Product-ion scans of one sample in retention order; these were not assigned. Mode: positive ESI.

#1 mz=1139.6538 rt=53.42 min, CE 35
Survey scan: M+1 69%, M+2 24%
1010.728[4%] | 1053.554[3%] | 1081.595[100%] | 1121.620[40%]

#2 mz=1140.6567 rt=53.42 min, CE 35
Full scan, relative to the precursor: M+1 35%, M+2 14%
1010.635[3%] | 1011.531[5%] | 1081.666[95%] | 1082.640[100%] | 1112.673[4%] | 1121.648[36%] | 1122.664[41%]

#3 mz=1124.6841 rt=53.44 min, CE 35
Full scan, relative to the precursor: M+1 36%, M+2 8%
994.591[5%] | 995.623[7%] | 1037.630[4%] | 1038.640[3%] | 1065.622[91%] | 1066.625[100%] | 1095.606[4%] | 1096.630[4%] | 1105.699[21%] | 1106.647[23%]

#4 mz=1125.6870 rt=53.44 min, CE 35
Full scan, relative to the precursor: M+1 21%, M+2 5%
995.628[7%] | 996.694[3%] | 1038.723[4%] | 1066.610[100%] | 1067.639[57%] | 1096.773[4%] | 1106.653[24%] | 1107.691[15%]

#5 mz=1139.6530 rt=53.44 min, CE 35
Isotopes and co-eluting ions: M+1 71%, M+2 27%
1010.504[4%] | 1053.690[3%] | 1081.580[100%] | 1121.620[39%]

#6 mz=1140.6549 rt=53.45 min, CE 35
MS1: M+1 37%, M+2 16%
1010.618[4%] | 1054.730[4%] | 1081.586[80%] | 1082.606[100%] | 1112.665[4%] | 1121.623[30%] | 1122.619[40%]

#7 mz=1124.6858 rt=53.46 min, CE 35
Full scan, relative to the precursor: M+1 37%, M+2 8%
994.617[7%] | 995.664[7%] | 1037.641[3%] | 1038.676[4%] | 1065.646[100%] | 1066.653[97%] | 1095.706[3%] | 1096.653[4%] | 1105.651[23%] | 1106.673[25%]

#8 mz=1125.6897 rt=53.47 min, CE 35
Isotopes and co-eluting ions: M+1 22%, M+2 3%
995.666[6%] | 996.652[6%] | 1039.779[5%] | 1066.582[90%] | 1067.636[100%] | 1096.679[4%] | 1097.619[5%] | 1106.660[19%] | 1107.653[29%]

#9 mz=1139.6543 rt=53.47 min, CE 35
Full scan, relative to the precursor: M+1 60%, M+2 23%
1010.592[4%] | 1053.640[3%] | 1081.570[100%] | 1121.609[40%]

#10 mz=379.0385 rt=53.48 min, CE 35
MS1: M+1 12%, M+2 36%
310.052[40%] | 310.954[100%]

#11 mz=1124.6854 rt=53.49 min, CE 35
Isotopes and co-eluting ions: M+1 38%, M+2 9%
994.557[7%] | 995.699[7%] | 1037.602[3%] | 1038.685[3%] | 1065.677[95%] | 1066.658[100%] | 1095.679[3%] | 1105.677[23%] | 1106.674[25%]

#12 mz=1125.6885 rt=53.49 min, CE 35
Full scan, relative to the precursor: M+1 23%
995.685[6%] | 996.775[3%] | 1066.624[100%] | 1067.645[54%] | 1106.682[23%] | 1107.667[15%]

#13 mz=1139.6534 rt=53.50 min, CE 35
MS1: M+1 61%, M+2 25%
1010.541[4%] | 1081.557[100%] | 1121.599[39%]

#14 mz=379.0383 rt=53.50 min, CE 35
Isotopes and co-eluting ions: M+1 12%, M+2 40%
309.956[29%] | 310.957[100%]

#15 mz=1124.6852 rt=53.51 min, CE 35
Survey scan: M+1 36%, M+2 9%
994.598[6%] | 995.673[7%] | 1037.651[3%] | 1038.616[4%] | 1065.593[75%] | 1066.656[100%] | 1096.638[4%] | 1105.677[20%] | 1106.683[28%]

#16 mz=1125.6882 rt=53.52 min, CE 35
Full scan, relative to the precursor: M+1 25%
995.645[8%] | 996.698[5%] | 1038.605[4%] | 1039.744[3%] | 1065.979[15%] | 1066.690[100%] | 1067.652[68%] | 1096.691[5%] | 1097.732[3%] | 1106.646[28%] | 1107.719[17%]

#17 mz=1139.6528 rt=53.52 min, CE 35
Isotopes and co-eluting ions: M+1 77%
1010.403[4%] | 1081.583[100%] | 1121.593[40%]

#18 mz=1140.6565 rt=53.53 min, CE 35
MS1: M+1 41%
1010.543[4%] | 1081.678[100%] | 1082.617[81%] | 1111.604[3%] | 1121.653[37%] | 1122.583[31%]

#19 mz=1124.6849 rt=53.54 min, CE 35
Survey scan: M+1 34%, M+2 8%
994.614[7%] | 995.584[8%] | 1038.622[4%] | 1065.669[94%] | 1066.656[100%] | 1095.642[4%] | 1096.715[4%] | 1105.660[22%] | 1106.669[26%]

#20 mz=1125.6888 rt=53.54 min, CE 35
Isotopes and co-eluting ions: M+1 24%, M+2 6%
995.568[8%] | 996.731[5%] | 1038.662[3%] | 1066.608[100%] | 1067.637[66%] | 1096.610[3%] | 1106.659[24%] | 1107.669[16%]

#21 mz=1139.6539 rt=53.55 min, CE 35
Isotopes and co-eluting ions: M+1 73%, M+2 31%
1010.614[3%] | 1053.677[3%] | 1081.615[100%] | 1121.615[37%]

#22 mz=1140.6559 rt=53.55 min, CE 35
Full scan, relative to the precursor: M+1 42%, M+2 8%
1010.504[4%] | 1081.547[100%] | 1082.621[94%] | 1111.668[4%] | 1121.630[38%] | 1122.599[39%]

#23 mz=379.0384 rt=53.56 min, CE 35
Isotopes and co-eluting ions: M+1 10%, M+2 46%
310.002[32%] | 311.000[100%]

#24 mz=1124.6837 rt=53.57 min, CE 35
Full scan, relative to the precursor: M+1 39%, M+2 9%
994.610[8%] | 995.709[5%] | 1037.726[3%] | 1065.656[100%] | 1066.636[79%] | 1095.655[3%] | 1105.672[23%] | 1106.656[21%]

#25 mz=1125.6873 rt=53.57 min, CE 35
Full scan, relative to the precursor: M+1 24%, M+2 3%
995.645[7%] | 996.602[5%] | 1038.744[3%] | 1066.617[100%] | 1067.643[71%] | 1096.562[3%] | 1106.613[22%] | 1107.692[19%]

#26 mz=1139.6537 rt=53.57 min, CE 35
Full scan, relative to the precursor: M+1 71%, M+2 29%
1010.526[4%] | 1081.560[100%] | 1111.573[3%] | 1121.619[37%]

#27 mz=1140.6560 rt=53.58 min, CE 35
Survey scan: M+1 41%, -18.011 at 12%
1010.598[4%] | 1011.594[4%] | 1054.669[3%] | 1081.637[84%] | 1082.625[100%] | 1112.707[4%] | 1121.637[32%] | 1122.655[41%]

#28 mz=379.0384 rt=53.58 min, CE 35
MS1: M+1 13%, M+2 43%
309.982[33%] | 310.980[100%]

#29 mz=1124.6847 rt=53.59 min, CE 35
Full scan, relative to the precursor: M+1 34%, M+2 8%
994.614[5%] | 995.595[7%] | 1038.692[4%] | 1065.661[64%] | 1066.622[100%] | 1096.749[3%] | 1105.709[15%] | 1106.665[27%]

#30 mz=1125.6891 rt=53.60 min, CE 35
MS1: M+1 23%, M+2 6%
995.552[10%] | 996.615[5%] | 1038.607[5%] | 1066.135[31%] | 1066.742[100%] | 1067.657[76%] | 1096.667[4%] | 1106.675[31%] | 1107.669[21%]

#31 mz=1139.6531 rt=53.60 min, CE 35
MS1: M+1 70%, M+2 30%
1010.635[4%] | 1053.678[3%] | 1081.590[100%] | 1121.619[40%]

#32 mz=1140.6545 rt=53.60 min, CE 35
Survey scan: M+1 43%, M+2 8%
1010.528[4%] | 1011.635[4%] | 1081.643[100%] | 1082.651[95%] | 1111.729[3%] | 1112.826[4%] | 1121.705[36%] | 1122.704[39%]

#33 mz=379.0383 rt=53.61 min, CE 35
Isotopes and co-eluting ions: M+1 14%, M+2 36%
310.041[34%] | 310.986[100%]

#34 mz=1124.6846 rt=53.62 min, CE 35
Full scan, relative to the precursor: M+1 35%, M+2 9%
994.610[6%] | 995.728[7%] | 1038.648[4%] | 1065.676[72%] | 1066.667[100%] | 1096.720[4%] | 1105.773[18%] | 1106.703[23%]

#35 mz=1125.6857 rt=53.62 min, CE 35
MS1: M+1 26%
995.590[7%] | 996.674[6%] | 1038.635[3%] | 1039.741[3%] | 1066.607[100%] | 1067.652[93%] | 1096.646[3%] | 1106.687[22%] | 1107.693[23%]

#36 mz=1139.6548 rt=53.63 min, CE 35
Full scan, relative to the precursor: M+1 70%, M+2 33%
1010.566[5%] | 1081.577[100%] | 1121.600[38%]

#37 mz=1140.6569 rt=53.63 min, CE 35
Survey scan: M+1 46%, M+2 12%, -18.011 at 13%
1010.616[4%] | 1011.656[4%] | 1054.558[3%] | 1081.638[99%] | 1082.602[100%] | 1121.656[35%] | 1122.617[45%]

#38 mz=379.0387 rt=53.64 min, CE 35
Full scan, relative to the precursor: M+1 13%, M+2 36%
310.052[41%] | 310.958[100%]

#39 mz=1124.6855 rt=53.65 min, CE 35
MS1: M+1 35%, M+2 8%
863.544[3%] | 994.677[8%] | 995.633[7%] | 1037.676[4%] | 1038.691[4%] | 1065.708[100%] | 1066.655[86%] | 1095.676[4%] | 1096.764[4%] | 1105.699[23%] | 1106.690[22%]

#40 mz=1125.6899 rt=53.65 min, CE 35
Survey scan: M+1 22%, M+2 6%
995.653[7%] | 996.616[5%] | 1038.730[3%] | 1066.601[100%] | 1067.655[72%] | 1097.719[3%] | 1106.632[22%] | 1107.640[19%]

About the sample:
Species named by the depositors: Brassica oleracea var. capitata
Instrument: LTQ-FT (Thermo Fisher Scientific)
Sample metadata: cultivar: Satsukiou; tissue: leaf; organism: Brassica oleracea var. capitata
Data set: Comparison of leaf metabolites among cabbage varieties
